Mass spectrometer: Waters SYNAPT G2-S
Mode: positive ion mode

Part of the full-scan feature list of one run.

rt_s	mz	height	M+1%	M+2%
560	296.212	3.4e2	-	-
560	232.206	4.8e2	-	-
561	239.012	4.3e2	-	-
561	221.076	6.4e2	-	-
561	336.991	4.0e2	-	-
561	408.250	3.3e2	-	-
562	205.083	6.6e2	-	-
562	219.080	4.0e2	-	-
562	212.982	3.8e2	-	-
562	424.242	3.6e2	-	-
562	432.245	3.5e2	-	-
563	388.129	5.0e2	-	-
563	295.123	5.3e2	-	-
563	273.231	4.3e2	-	-
563	252.108	5.6e2	-	-
563	192.068	4.8e2	-	-
563	420.247	4.6e2	-	-
563	250.995	3.6e2	-	-
563	411.095	6.4e2	-	-
563	354.156	6.7e2	19	-
565	117.999	6.6e2	-	-
565	321.153	4.3e2	-	-
565	391.225	3.3e2	-	-
566	237.049	6.9e2	-	-
566	511.067	6.6e2	-	-
566	108.994	6.0e2	-	-
566	361.080	3.9e2	-	-
566	116.020	3.4e2	-	-
566	62.990	7.0e2	-	-
566	251.066	3.5e2	-	-
566	111.010	3.3e2	-	-
567	382.185	4.1e2	-	-
568	123.009	4.0e2	-	-
568	258.239	3.2e2	-	-
570	77.005	6.7e2	-	-
570	120.010	4.5e2	-	-
571	348.167	5.3e2	-	-
573	161.059	6.4e2	-	-
573	161.023	3.5e2	-	-
573	261.118	3.3e2	-	-
573	361.179	5.6e2	-	-
573	298.261	4.8e2	-	-
573	254.105	4.6e2	-	-
573	391.221	4.3e2	-	-
573	280.130	4.1e2	-	-
573	342.213	4.1e2	-	-
573	135.025	3.4e2	-	-
573	291.210	3.4e2	-	-
575	213.091	5.7e2	-	-
575	351.098	4.9e2	-	-
575	212.134	4.1e2	-	-
576	178.056	7.2e2	-	-
576	239.014	4.8e2	-	-
576	343.317	6.2e2	-	-
576	275.247	6.0e2	-	-
576	106.978	4.5e2	-	-
576	427.058	4.1e2	-	-
576	212.131	3.2e2	-	-
576	351.104	5.1e2	-	-
576	79.984	4.7e2	-	-
576	240.211	3.3e2	-	-
577	280.112	5.1e2	-	-
577	199.003	3.3e2	-	-
578	184.988	5.8e2	-	-
578	263.033	3.3e2	-	-
578	299.153	3.6e2	-	-
578	148.040	3.3e2	-	-
578	432.247	5.4e2	-	-
578	316.270	5.3e2	-	-
578	366.193	4.8e2	-	-
578	361.176	4.8e2	-	-
578	273.230	3.7e2	-	-
578	205.637	3.6e2	-	-
578	350.160	3.5e2	-	-
578	74.061	3.3e2	-	-
578	97.009	3.2e2	-	-
579	178.054	6.5e2	-	-
579	337.092	6.5e2	-	-
579	407.218	5.4e2	-	-
580	142.036	5.1e2	-	-
580	89.005	4.8e2	-	-
580	150.024	6.8e2	-	-
580	296.212	4.2e2	-	-
583	251.024	3.8e2	-	-
583	417.049	3.8e2	42	-
587	213.089	6.7e2	-	-
587	406.236	4.8e2	-	-
587	251.033	3.7e2	-	-
587	333.322	3.3e2	-	-
587	351.192	3.3e2	-	-
587	386.356	3.2e2	-	-
588	257.123	5.9e2	-	-
588	339.254	3.7e2	-	-
588	178.035	3.5e2	-	-
589	179.051	4.6e2	-	-
589	256.135	4.4e2	-	-
589	133.010	4.3e2	-	-
589	128.116	3.8e2	-	-
589	120.010	3.4e2	-	-
589	269.042	3.3e2	-	-
590	348.183	4.9e2	-	-
590	259.254	3.3e2	-	-
590	307.157	3.2e2	-	-
592	158.036	3.6e2	-	-
592	385.248	5.6e2	-	-
592	197.170	4.7e2	-	-
593	282.143	4.8e2	-	-
593	298.140	4.6e2	-	-
593	326.163	3.7e2	-	-
593	264.117	3.4e2	-	-
593	261.118	3.2e2	-	-
593	351.097	4.6e2	-	-
593	388.128	3.3e2	-	-
593	251.028	6.8e2	-	-
593	293.039	5.1e2	-	-
593	257.127	5.1e2	-	-
593	321.136	4.7e2	-	-
596	111.025	4.8e2	-	-
596	142.131	3.4e2	-	-
596	134.023	3.2e2	-	-
598	359.311	5.2e2	-	-
598	378.210	3.4e2	-	-
599	275.039	6.6e2	-	-
599	237.050	6.6e2	-	-
599	232.206	4.8e2	-	-
599	239.018	3.5e2	-	-
599	512.331	3.5e2	-	-
599	236.726	3.4e2	-	-
601	259.252	5.4e2	-	-
601	366.191	4.9e2	-	-
601	256.113	4.9e2	-	-
603	233.077	5.6e2	-	-
603	386.354	4.4e2	-	-
603	197.124	4.0e2	-	-
603	256.676	3.5e2	-	-
603	333.235	3.5e2	-	-
603	409.230	5.3e2	-	-
603	257.693	4.5e2	-	-
603	282.146	4.3e2	-	-
603	259.102	4.3e2	-	-
603	131.135	3.6e2	-	-
605	118.001	6.9e2	-	-
605	275.246	6.4e2	-	-
605	257.690	4.3e2	-	-
605	298.262	4.0e2	-	-
605	218.645	4.0e2	-	-
605	342.753	5.4e2	-	-
605	162.046	4.4e2	-	-
605	311.713	4.2e2	-	-
605	339.161	4.2e2	-	-
605	221.076	4.1e2	-	-
605	172.163	4.0e2	-	-
605	296.211	3.5e2	-	-
605	214.086	4.8e2	-	-
605	238.195	4.0e2	-	-
605	280.110	3.9e2	-	-
605	360.771	3.4e2	-	-
605	155.137	3.3e2	-	-
606	318.286	6.4e2	-	-
606	381.124	5.7e2	-	-
606	361.326	5.6e2	-	-
606	409.250	5.6e2	-	-
606	308.153	5.4e2	-	-
606	382.204	4.6e2	-	-
606	324.165	4.3e2	-	-
606	127.084	4.1e2	-	-
606	432.246	6.7e2	-	-
606	300.166	6.7e2	-	-
606	299.153	5.2e2	-	-
606	277.186	4.0e2	-	-
606	382.292	3.9e2	-	-
606	321.739	3.9e2	-	-
606	235.717	3.8e2	-	-
606	281.235	3.2e2	-	-
606	368.170	4.2e2	-	-
606	406.235	4.1e2	-	-
606	255.667	3.9e2	-	-
606	180.993	3.8e2	-	-
606	338.086	6.2e2	-	-
606	390.209	4.3e2	-	-
606	240.211	3.9e2	-	-
606	250.996	3.8e2	-	-
606	395.215	3.7e2	-	-
610	142.131	3.6e2	-	-
612	308.155	5.3e2	-	-
612	154.131	4.2e2	-	-
612	353.095	3.3e2	-	-
615	116.021	3.9e2	-	-
615	302.172	3.4e2	-	-
615	226.149	3.4e2	-	-
615	213.091	7.1e2	-	-
615	404.365	4.1e2	-	-
615	512.333	4.0e2	-	-
615	513.340	3.2e2	-	-
616	313.026	4.2e2	-	-
616	402.350	4.1e2	-	-
616	375.192	3.8e2	-	-
616	326.162	3.3e2	-	-
616	311.222	6.9e2	-	-
616	214.086	6.0e2	-	-
